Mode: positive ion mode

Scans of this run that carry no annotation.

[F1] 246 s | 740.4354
109.064 [8]
133.082 [12]
167.066 [8]
184.073 [100]
185.077 [7]
215.131 [13]
305.104 [8]
308.192 [9]
345.121 [8]
355.121 [9]
376.221 [8]
385.127 [8]
413.182 [8]
419.241 [8]
699.331 [8]
722.420 [9]
723.434 [8]
737.395 [17]
737.454 [19]
738.328 [9]
738.414 [18]
740.434 [78]

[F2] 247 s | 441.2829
121.066 [5]
121.097 [4]
133.061 [7]
133.085 [5]
134.086 [5]
141.092 [7]
144.076 [4]
165.089 [4]
177.087 [4]
191.111 [4]
215.143 [5]
216.132 [4]
223.135 [6]
246.230 [5]
259.131 [5]
277.154 [4]
283.161 [7]
401.167 [4]
403.282 [8]
439.225 [9]
439.278 [6]
441.283 [100]

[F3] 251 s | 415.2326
83.050 [3]
83.083 [4]
89.057 [4]
125.099 [10]
130.132 [3]
171.103 [6]
173.125 [3]
183.101 [5]
189.113 [15]
224.237 [3]
227.129 [12]
242.116 [3]
263.121 [6]
267.105 [5]
284.184 [3]
307.200 [5]
316.181 [4]
353.673 [3]
397.172 [4]
397.225 [6]
413.220 [5]
415.234 [100]

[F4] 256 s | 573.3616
119.083 [2]
133.086 [3]
155.104 [2]
191.118 [2]
199.130 [3]
209.118 [1]
215.126 [2]
223.170 [2]
227.168 [2]
265.143 [2]
277.175 [1]
279.122 [1]
386.708 [2]
435.249 [2]
519.319 [3]
537.353 [2]
554.300 [2]
555.381 [2]
571.267 [2]
571.315 [7]
571.351 [11]
573.362 [100]

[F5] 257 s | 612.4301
133.087 [30]
199.131 [100]
239.158 [88]
240.169 [36]
252.090 [22]
281.149 [18]
321.238 [33]
322.244 [23]
339.256 [21]
340.258 [22]
419.276 [32]
459.293 [54]
460.303 [19]
559.374 [40]
560.386 [24]
586.329 [23]
609.318 [23]
609.374 [33]
610.304 [22]
610.343 [46]
610.804 [29]
612.438 [50]

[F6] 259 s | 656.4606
95.083 [34]
133.088 [67]
166.092 [63]
199.133 [71]
215.133 [45]
216.131 [35]
229.132 [25]
239.165 [80]
321.242 [100]
339.262 [36]
419.251 [25]
459.348 [28]
463.292 [33]
464.278 [34]
499.243 [27]
503.318 [56]
504.319 [32]
603.410 [39]
621.441 [39]
653.351 [31]
654.390 [45]
656.457 [60]

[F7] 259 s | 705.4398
89.056 [6]
121.105 [4]
173.133 [5]
211.170 [3]
215.125 [7]
240.103 [3]
265.179 [4]
405.240 [5]
407.199 [3]
420.245 [4]
435.237 [6]
439.785 [3]
470.339 [4]
512.266 [4]
529.216 [4]
606.372 [4]
612.704 [5]
689.433 [5]
693.894 [4]
702.425 [4]
703.389 [15]
705.439 [100]

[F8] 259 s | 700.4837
133.102 [16]
134.088 [22]
137.055 [17]
153.103 [19]
199.133 [88]
201.056 [15]
215.128 [15]
239.163 [100]
292.116 [17]
321.240 [34]
339.257 [22]
351.206 [16]
375.217 [17]
431.226 [17]
547.348 [38]
622.029 [15]
677.836 [16]
678.889 [19]
697.355 [32]
698.385 [31]
698.424 [21]
700.484 [42]

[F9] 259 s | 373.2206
89.064 [7]
97.062 [9]
99.079 [5]
131.068 [5]
141.091 [5]
152.059 [7]
200.136 [7]
205.125 [5]
211.132 [6]
225.077 [6]
233.071 [6]
249.026 [7]
260.170 [6]
275.201 [8]
288.124 [7]
293.204 [6]
314.119 [6]
337.247 [5]
353.276 [5]
368.008 [6]
371.197 [9]
373.218 [100]

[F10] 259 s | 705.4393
210.077 [2]
215.127 [4]
239.166 [2]
263.173 [2]
275.154 [3]
289.680 [2]
335.145 [2]
363.213 [2]
364.213 [2]
377.225 [2]
383.205 [2]
445.208 [2]
605.354 [2]
678.949 [2]
685.362 [2]
696.403 [2]
702.407 [5]
702.489 [2]
702.901 [2]
703.309 [2]
703.388 [9]
705.438 [100]

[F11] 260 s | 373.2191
83.086 [15]
99.102 [9]
127.111 [12]
133.101 [6]
195.028 [9]
199.111 [9]
203.097 [7]
228.129 [8]
229.137 [7]
233.226 [10]
247.095 [7]
273.155 [7]
275.198 [10]
289.744 [7]
315.067 [8]
317.124 [10]
328.239 [7]
331.232 [7]
339.218 [7]
343.083 [14]
371.246 [15]
373.218 [100]

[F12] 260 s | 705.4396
89.063 [5]
133.088 [3]
177.111 [4]
199.143 [3]
200.137 [3]
203.097 [3]
215.127 [8]
248.136 [3]
352.180 [3]
437.253 [3]
532.846 [3]
605.341 [3]
673.405 [3]
684.389 [3]
701.346 [3]
702.406 [6]
702.463 [3]
703.345 [8]
703.385 [9]
703.422 [10]
703.913 [5]
705.442 [100]

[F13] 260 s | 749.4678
89.057 [9]
167.108 [5]
215.123 [8]
216.143 [5]
239.160 [5]
256.109 [6]
290.167 [5]
291.155 [7]
305.131 [4]
367.177 [5]
397.165 [6]
417.190 [5]
419.227 [5]
725.959 [6]
738.393 [5]
740.405 [5]
746.435 [6]
746.517 [6]
747.363 [7]
747.428 [10]
747.503 [5]
749.468 [100]

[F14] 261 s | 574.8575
89.058 [42]
111.077 [36]
133.088 [42]
177.106 [45]
189.108 [38]
193.120 [38]
199.131 [62]
239.167 [68]
243.117 [36]
277.211 [62]
321.242 [86]
327.117 [34]
463.267 [53]
478.271 [39]
514.296 [37]
519.338 [40]
521.346 [47]
555.337 [58]
572.310 [36]
572.379 [42]
573.295 [100]
573.329 [90]

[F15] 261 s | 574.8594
89.059 [47]
99.080 [48]
109.101 [64]
133.086 [60]
143.104 [44]
177.114 [46]
213.116 [43]
215.124 [71]
239.166 [67]
277.220 [76]
279.195 [48]
321.242 [59]
361.206 [46]
478.279 [48]
486.274 [97]
498.290 [70]
537.349 [47]
557.311 [51]
559.324 [77]
567.313 [45]
572.352 [66]
573.303 [100]

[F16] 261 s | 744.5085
89.058 [30]
177.109 [49]
193.074 [42]
199.130 [51]
207.101 [32]
215.126 [37]
227.126 [41]
239.163 [85]
321.237 [44]
325.163 [56]
327.220 [35]
377.234 [32]
409.223 [33]
418.256 [41]
435.271 [30]
493.321 [38]
691.454 [35]
706.434 [32]
741.356 [49]
741.397 [62]
742.416 [31]
744.507 [100]

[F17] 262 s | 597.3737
125.096 [19]
149.134 [20]
151.118 [24]
199.130 [70]
201.110 [20]
215.131 [18]
221.137 [21]
227.168 [21]
239.162 [36]
277.210 [37]
305.163 [22]
321.233 [20]
322.243 [21]
380.211 [26]
579.310 [19]
579.352 [22]
581.315 [19]
588.826 [20]
594.282 [20]
594.336 [30]
594.365 [31]
595.337 [100]

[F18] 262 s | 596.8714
89.057 [100]
99.045 [36]
133.082 [78]
153.091 [40]
155.108 [49]
173.138 [37]
189.044 [39]
189.108 [35]
199.132 [69]
215.132 [35]
239.163 [50]
277.213 [51]
321.247 [43]
420.239 [37]
500.282 [56]
517.820 [45]
570.852 [52]
593.356 [44]
593.829 [43]
594.328 [53]
594.361 [55]
595.336 [99]

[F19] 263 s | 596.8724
89.058 [38]
133.082 [24]
139.111 [21]
167.107 [32]
172.128 [26]
177.112 [23]
187.133 [33]
197.116 [33]
199.130 [79]
215.125 [38]
239.162 [27]
269.147 [23]
277.208 [24]
321.235 [23]
379.212 [26]
521.793 [21]
537.304 [30]
581.357 [30]
593.333 [31]
594.326 [27]
595.268 [22]
595.346 [100]

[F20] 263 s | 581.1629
132.018 [9]
133.064 [29]
151.075 [9]
156.012 [28]
177.096 [10]
199.132 [9]
239.175 [12]
277.218 [18]
285.022 [100]
286.022 [23]
287.016 [61]
321.241 [10]
385.235 [10]
521.310 [12]
561.338 [10]
577.840 [25]
578.297 [12]
578.336 [27]
579.290 [20]
579.344 [98]
579.398 [13]
581.166 [63]

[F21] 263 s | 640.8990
89.062 [69]
99.084 [53]
121.073 [55]
125.095 [52]
127.073 [61]
199.128 [51]
215.127 [44]
239.163 [58]
277.218 [93]
552.308 [42]
564.329 [59]
565.339 [43]
614.371 [61]
614.880 [50]
625.331 [59]
637.322 [59]
637.383 [85]
638.333 [51]
638.393 [56]
639.300 [45]
639.377 [100]
640.903 [69]

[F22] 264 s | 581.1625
89.061 [11]
133.064 [8]
133.085 [9]
156.010 [30]
177.116 [7]
187.134 [9]
199.128 [9]
215.128 [10]
277.202 [6]
285.019 [83]
286.025 [20]
287.017 [43]
321.238 [9]
353.199 [8]
544.313 [7]
564.312 [8]
572.285 [7]
577.336 [8]
577.842 [17]
578.328 [34]
579.348 [64]
581.158 [100]

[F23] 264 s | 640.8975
89.059 [66]
115.056 [33]
133.082 [76]
199.131 [100]
200.133 [32]
235.096 [47]
239.160 [69]
277.100 [34]
277.216 [34]
287.161 [38]
320.135 [48]
321.242 [77]
375.222 [34]
482.721 [36]
565.329 [77]
604.394 [40]
625.351 [35]
634.350 [32]
637.355 [79]
638.369 [73]
638.431 [33]
639.382 [37]

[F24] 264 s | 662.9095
135.117 [40]
143.107 [44]
163.026 [48]
177.110 [42]
191.132 [40]
199.130 [51]
215.124 [52]
223.167 [39]
295.216 [42]
321.235 [59]
339.257 [64]
487.269 [45]
537.294 [57]
564.361 [48]
586.847 [69]
625.421 [43]
636.906 [45]
659.396 [75]
660.393 [93]
661.317 [46]
661.381 [100]
662.910 [68]

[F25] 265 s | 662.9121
87.043 [32]
99.079 [33]
177.108 [71]
199.127 [78]
215.133 [41]
239.163 [68]
321.242 [48]
526.186 [32]
566.327 [35]
574.320 [33]
586.346 [66]
625.305 [37]
633.906 [35]
636.373 [45]
636.890 [53]
637.389 [43]
643.375 [58]
659.350 [39]
659.393 [100]
660.394 [80]
661.342 [80]
661.379 [84]

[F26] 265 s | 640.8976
89.060 [36]
101.057 [39]
117.093 [43]
133.084 [100]
159.118 [35]
177.048 [39]
199.134 [71]
200.140 [72]
239.173 [38]
275.202 [45]
277.217 [57]
321.239 [69]
376.207 [43]
387.210 [36]
453.203 [37]
482.209 [35]
493.257 [37]
544.809 [38]
614.364 [79]
637.322 [47]
638.350 [35]
639.369 [69]

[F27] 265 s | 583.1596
89.061 [13]
95.094 [9]
107.048 [20]
133.064 [17]
156.012 [40]
184.091 [9]
199.131 [10]
201.112 [8]
215.092 [10]
215.128 [40]
225.087 [9]
245.151 [10]
259.094 [9]
285.021 [89]
286.021 [18]
287.019 [26]
372.229 [9]
558.026 [10]
580.352 [22]
581.164 [100]
581.365 [18]
583.162 [29]

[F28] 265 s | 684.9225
133.089 [32]
175.094 [33]
177.053 [28]
185.123 [35]
189.124 [34]
199.130 [100]
215.130 [48]
233.066 [32]
239.161 [27]
243.158 [32]
515.314 [25]
585.858 [28]
588.339 [27]
588.855 [34]
608.354 [40]
628.670 [29]
655.908 [37]
681.380 [40]
681.448 [25]
682.384 [37]
683.351 [25]
683.398 [40]

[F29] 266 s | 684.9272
89.061 [74]
123.084 [55]
144.074 [39]
177.052 [69]
177.111 [43]
199.136 [39]
215.126 [89]
259.120 [42]
289.091 [40]
295.150 [41]
321.240 [54]
349.196 [39]
459.206 [44]
563.854 [41]
586.361 [43]
606.877 [52]
681.341 [48]
681.417 [61]
682.414 [51]
682.898 [40]
683.358 [42]
683.404 [100]

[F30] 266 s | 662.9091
125.097 [23]
143.082 [25]
145.028 [26]
199.133 [47]
215.100 [25]
221.139 [23]
239.163 [23]
269.121 [32]
338.161 [29]
395.262 [24]
433.265 [24]
434.246 [26]
489.281 [23]
519.275 [45]
566.350 [24]
625.322 [35]
636.884 [28]
659.372 [54]
660.344 [23]
660.398 [37]
660.877 [23]
661.380 [100]

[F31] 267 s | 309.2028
99.044 [8]
99.080 [6]
137.059 [8]
153.064 [13]
154.076 [9]
167.138 [7]
177.091 [5]
185.097 [5]
190.073 [5]
208.109 [6]
219.117 [6]
238.119 [5]
246.190 [5]
273.117 [8]
273.179 [9]
291.199 [12]
292.149 [6]
292.203 [5]
293.211 [7]
307.148 [12]
307.236 [8]
309.203 [100]

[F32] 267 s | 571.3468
121.063 [5]
177.115 [6]
187.132 [5]
189.117 [4]
205.154 [5]
215.127 [12]
220.110 [4]
225.149 [4]
259.155 [4]
266.155 [6]
267.166 [6]
303.174 [5]
385.148 [4]
415.228 [9]
548.847 [5]
556.351 [5]
557.316 [4]
568.074 [5]
568.323 [7]
569.267 [13]
569.331 [19]
571.344 [100]

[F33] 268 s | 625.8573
215.126 [4]
229.919 [6]
243.942 [8]
245.936 [9]
246.915 [4]
247.932 [4]
267.943 [6]
269.935 [3]
287.946 [7]
289.941 [7]
311.946 [5]
329.956 [4]
331.946 [4]
393.973 [5]
413.976 [4]
475.991 [5]
477.991 [4]
540.002 [6]
541.011 [9]
622.028 [79]
623.032 [100]
624.035 [24]

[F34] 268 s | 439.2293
109.066 [4]
145.086 [9]
161.132 [4]
169.117 [4]
183.097 [5]
197.100 [6]
224.107 [4]
233.140 [7]
238.224 [4]
241.114 [9]
246.152 [10]
261.168 [4]
280.166 [6]
294.119 [13]
312.123 [6]
317.087 [4]
321.113 [4]
421.213 [4]
436.271 [16]
437.255 [11]
437.282 [9]
439.230 [100]

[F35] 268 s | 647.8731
89.059 [59]
177.142 [58]
199.135 [68]
201.115 [47]
215.126 [68]
216.132 [68]
245.129 [48]
277.171 [40]
301.190 [41]
333.206 [59]
380.683 [40]
475.267 [62]
536.979 [40]
543.313 [41]
630.358 [42]
630.853 [64]
631.348 [48]
643.885 [37]
644.348 [59]
645.337 [100]
645.384 [41]
646.349 [61]

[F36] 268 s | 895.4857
91.052 [4]
115.072 [4]
130.053 [4]
131.088 [4]
133.086 [5]
177.049 [6]
184.075 [4]
215.124 [6]
231.062 [4]
241.176 [4]
421.219 [4]
731.385 [4]
874.522 [7]
891.382 [5]
891.510 [10]
892.461 [5]
892.517 [7]
892.574 [5]
893.425 [6]
893.498 [6]
893.536 [9]
895.487 [100]

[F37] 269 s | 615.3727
89.060 [6]
123.042 [8]
125.094 [6]
133.086 [6]
151.075 [7]
195.131 [6]
215.124 [16]
227.129 [6]
246.921 [8]
247.168 [8]
276.164 [7]
416.245 [6]
459.253 [6]
475.988 [7]
555.306 [6]
590.339 [7]
610.350 [6]
612.310 [18]
612.380 [7]
613.310 [25]
613.344 [18]
615.370 [100]

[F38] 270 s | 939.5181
133.096 [3]
155.109 [5]
199.135 [4]
215.125 [8]
216.132 [3]
256.119 [3]
259.151 [3]
340.117 [3]
377.221 [3]
439.221 [3]
451.291 [3]
494.221 [3]
501.271 [3]
527.254 [3]
751.401 [4]
787.898 [3]
877.525 [3]
935.569 [7]
936.469 [3]
936.515 [6]
937.515 [6]
939.511 [100]

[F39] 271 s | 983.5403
183.140 [3]
215.126 [9]
216.135 [3]
304.187 [3]
361.051 [2]
439.228 [3]
509.074 [2]
529.349 [4]
581.290 [2]
584.371 [2]
645.252 [2]
700.447 [2]
763.937 [2]
900.497 [2]
979.496 [3]
979.589 [10]
980.526 [4]
980.577 [5]
980.772 [2]
981.490 [4]
981.543 [6]
983.542 [100]

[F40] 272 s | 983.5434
175.039 [3]
215.130 [12]
216.130 [3]
250.092 [2]
259.154 [3]
319.213 [2]
363.207 [2]
437.338 [3]
453.202 [2]
469.148 [3]
549.313 [3]
579.340 [2]
716.349 [3]
831.215 [3]
863.452 [2]
937.536 [3]
979.498 [2]
979.581 [9]
980.582 [8]
981.523 [7]
981.623 [3]
983.540 [100]

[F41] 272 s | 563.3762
89.058 [6]
117.068 [6]
143.108 [6]
157.128 [8]
175.090 [7]
175.106 [6]
177.058 [5]
189.107 [7]
215.129 [10]
219.101 [4]
227.125 [6]
233.190 [6]
237.142 [5]
315.192 [4]
347.149 [4]
361.706 [5]
371.150 [16]
471.276 [6]
543.290 [11]
560.315 [11]
561.340 [40]
563.368 [100]

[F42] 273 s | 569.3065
89.064 [12]
125.099 [11]
127.110 [11]
159.122 [9]
175.100 [9]
177.057 [12]
184.070 [9]
189.112 [15]
199.131 [22]
215.127 [85]
219.100 [12]
301.163 [11]
323.197 [9]
393.230 [10]
549.302 [17]
566.303 [29]
566.377 [17]
566.808 [27]
567.265 [13]
567.318 [41]
567.378 [16]
569.306 [100]

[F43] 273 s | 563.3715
107.088 [5]
125.093 [7]
133.088 [13]
137.098 [6]
187.136 [6]
189.110 [7]
211.124 [6]
212.117 [6]
213.112 [12]
215.128 [13]
228.133 [7]
335.218 [5]
361.243 [6]
371.146 [8]
387.149 [6]
493.792 [6]
545.343 [5]
549.313 [14]
560.342 [6]
561.270 [13]
561.337 [42]
563.368 [100]

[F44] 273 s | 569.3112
97.102 [9]
121.074 [10]
133.085 [17]
177.050 [13]
189.111 [25]
199.136 [9]
201.154 [8]
215.129 [100]
216.129 [9]
259.155 [11]
303.177 [8]
347.208 [9]
369.188 [9]
391.234 [10]
464.263 [10]
549.308 [17]
549.807 [23]
565.827 [10]
566.291 [36]
566.378 [37]
566.794 [17]
567.313 [58]

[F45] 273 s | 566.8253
89.061 [24]
125.095 [15]
157.123 [11]
171.099 [15]
177.054 [18]
189.114 [28]
199.130 [24]
215.127 [100]
216.132 [19]
293.169 [10]
326.173 [9]
333.196 [10]
376.197 [10]
430.228 [11]
464.257 [23]
549.315 [26]
549.804 [10]
551.329 [13]
563.368 [70]
564.262 [15]
564.352 [58]
565.300 [21]

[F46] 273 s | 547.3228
89.063 [12]
97.100 [12]
133.087 [9]
137.060 [16]
189.111 [20]
193.122 [7]
215.127 [100]
216.131 [8]
217.133 [11]
249.096 [8]
253.147 [8]
259.153 [9]
279.160 [7]
295.152 [9]
303.179 [8]
321.238 [10]
511.332 [10]
513.339 [7]
544.276 [24]
544.325 [9]
544.784 [23]
545.318 [27]

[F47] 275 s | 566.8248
89.058 [21]
121.068 [12]
125.091 [9]
133.087 [30]
177.107 [8]
189.109 [16]
190.129 [10]
199.134 [11]
207.138 [13]
215.126 [100]
259.152 [14]
303.176 [12]
371.140 [15]
372.153 [14]
435.268 [11]
549.305 [16]
550.321 [11]
550.377 [9]
563.365 [62]
564.278 [13]
564.366 [36]
565.306 [19]

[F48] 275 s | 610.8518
89.061 [13]
125.099 [6]
131.067 [6]
133.087 [14]
177.110 [11]
189.109 [17]
215.127 [100]
216.127 [12]
259.151 [8]
303.181 [12]
508.285 [12]
518.797 [7]
591.345 [8]
593.343 [11]
602.330 [6]
602.839 [9]
607.340 [8]
607.407 [7]
608.335 [18]
608.859 [6]
609.287 [12]
610.849 [54]

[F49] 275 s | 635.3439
107.084 [10]
125.096 [9]
133.085 [24]
171.137 [11]
177.109 [9]
189.111 [13]
193.128 [12]
215.127 [85]
233.076 [9]
259.152 [9]
289.173 [9]
585.342 [9]
604.340 [9]
615.350 [15]
615.849 [9]
616.353 [9]
626.345 [10]
632.334 [31]
632.412 [10]
632.855 [26]
633.367 [56]
635.344 [100]

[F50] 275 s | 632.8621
89.057 [10]
121.073 [8]
125.099 [19]
133.086 [21]
177.110 [7]
189.113 [18]
197.118 [9]
215.127 [100]
227.127 [8]
259.158 [12]
303.176 [10]
304.184 [7]
339.197 [7]
563.310 [8]
595.382 [9]
603.867 [9]
613.360 [9]
615.349 [13]
615.842 [24]
616.358 [12]
629.350 [15]
631.342 [24]

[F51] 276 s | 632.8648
89.058 [14]
101.062 [6]
171.102 [6]
181.120 [6]
189.111 [6]
197.119 [8]
199.132 [11]
215.129 [100]
216.130 [10]
259.152 [12]
303.178 [9]
347.204 [7]
445.239 [7]
530.303 [6]
615.349 [19]
615.859 [7]
624.346 [6]
629.353 [8]
630.394 [7]
630.889 [6]
631.353 [17]
632.863 [31]

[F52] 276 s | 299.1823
93.072 [5]
99.082 [7]
107.086 [5]
111.081 [6]
123.110 [5]
177.092 [6]
203.065 [5]
209.116 [5]
212.119 [5]
214.181 [5]
219.203 [6]
228.108 [5]
239.204 [7]
253.209 [7]
255.217 [6]
256.114 [6]
257.248 [6]
270.059 [5]
280.180 [7]
281.124 [5]
281.193 [7]
299.183 [100]

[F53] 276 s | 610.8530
89.058 [16]
121.077 [8]
127.072 [7]
133.085 [7]
171.105 [8]
175.109 [7]
197.119 [8]
215.128 [100]
216.127 [11]
253.145 [7]
299.182 [8]
303.184 [24]
397.244 [8]
508.290 [7]
590.863 [8]
593.839 [9]
607.340 [7]
607.407 [10]
608.353 [8]
608.857 [19]
609.328 [24]
610.847 [10]

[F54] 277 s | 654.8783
125.094 [10]
133.084 [10]
177.108 [9]
189.115 [10]
215.126 [100]
216.129 [13]
259.150 [16]
347.199 [7]
483.221 [6]
552.319 [11]
634.886 [9]
635.390 [8]
635.880 [9]
637.368 [21]
637.867 [15]
646.848 [6]
652.348 [11]
652.390 [17]
652.481 [6]
652.898 [7]
653.372 [19]
654.877 [36]

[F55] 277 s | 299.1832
82.073 [5]
86.067 [5]
133.104 [8]
137.134 [12]
145.017 [6]
164.147 [5]
171.125 [8]
177.092 [8]
187.044 [6]
189.075 [6]
191.101 [7]
194.152 [6]
199.095 [6]
202.103 [5]
234.142 [6]
247.094 [10]
250.100 [6]
256.992 [6]
273.228 [6]
280.234 [8]
292.142 [6]
299.182 [100]

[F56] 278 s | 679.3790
133.082 [9]
177.112 [8]
189.113 [16]
197.118 [6]
215.128 [76]
216.127 [6]
259.154 [14]
277.170 [6]
303.179 [9]
321.197 [6]
391.234 [5]
393.227 [7]
509.287 [5]
659.380 [12]
660.446 [8]
668.382 [6]
671.319 [6]
675.853 [7]
676.361 [21]
676.892 [69]
677.390 [53]
679.371 [100]

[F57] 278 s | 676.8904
89.063 [21]
133.085 [23]
163.110 [12]
171.101 [17]
171.135 [21]
181.127 [16]
189.113 [13]
197.117 [13]
215.128 [100]
259.151 [25]
303.167 [21]
337.237 [12]
387.211 [12]
595.343 [15]
668.875 [13]
673.330 [17]
673.380 [25]
674.347 [12]
674.403 [16]
674.927 [12]
675.369 [31]
676.900 [30]

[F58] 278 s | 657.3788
121.072 [16]
125.098 [11]
157.118 [14]
189.112 [25]
199.128 [13]
215.127 [100]
216.131 [21]
227.125 [17]
321.203 [11]
335.219 [13]
339.255 [12]
424.236 [13]
436.276 [15]
521.254 [11]
529.804 [11]
647.868 [14]
654.368 [35]
654.890 [29]
655.267 [12]
655.338 [29]
655.381 [49]
655.826 [14]

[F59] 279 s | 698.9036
95.050 [8]
129.105 [9]
133.084 [12]
171.103 [9]
171.142 [11]
215.127 [100]
239.160 [12]
241.158 [10]
303.177 [12]
335.184 [10]
365.178 [10]
433.237 [10]
453.244 [8]
659.378 [9]
679.380 [10]
695.374 [21]
696.336 [9]
696.383 [19]
696.449 [8]
697.328 [15]
697.383 [18]
698.907 [39]

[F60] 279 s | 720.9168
171.139 [16]
177.109 [12]
184.073 [19]
185.115 [12]
215.127 [100]
216.124 [13]
239.170 [12]
259.150 [12]
267.151 [15]
277.221 [13]
295.226 [12]
303.179 [14]
321.208 [12]
391.221 [10]
505.225 [12]
703.392 [11]
717.403 [16]
718.369 [19]
718.440 [37]
718.947 [20]
719.397 [41]
720.917 [25]

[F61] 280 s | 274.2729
120.979 [3]
125.982 [3]
153.068 [2]
159.112 [3]
162.106 [3]
185.131 [2]
188.097 [3]
190.126 [3]
212.237 [2]
214.077 [3]
214.151 [3]
229.082 [4]
230.227 [4]
243.078 [3]
246.188 [3]
255.141 [2]
256.260 [6]
257.139 [3]
257.158 [3]
259.179 [3]
259.202 [2]
274.276 [100]

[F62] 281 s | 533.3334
104.105 [14]
125.092 [17]
184.073 [100]
189.109 [16]
199.129 [33]
213.109 [22]
227.132 [25]
245.140 [23]
259.165 [19]
345.231 [30]
369.230 [22]
373.208 [15]
387.239 [28]
497.315 [23]
515.328 [65]
518.316 [49]
519.334 [26]
530.189 [16]
530.331 [16]
531.295 [53]
531.318 [54]
531.784 [16]

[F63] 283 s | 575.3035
125.096 [32]
136.079 [21]
191.113 [20]
199.102 [22]
201.144 [31]
227.127 [96]
293.213 [20]
347.177 [19]
365.200 [20]
387.197 [35]
401.211 [31]
402.215 [21]
415.231 [33]
519.350 [26]
539.288 [100]
540.305 [31]
557.299 [25]
558.310 [23]
572.327 [33]
573.313 [50]
573.357 [37]
575.301 [65]
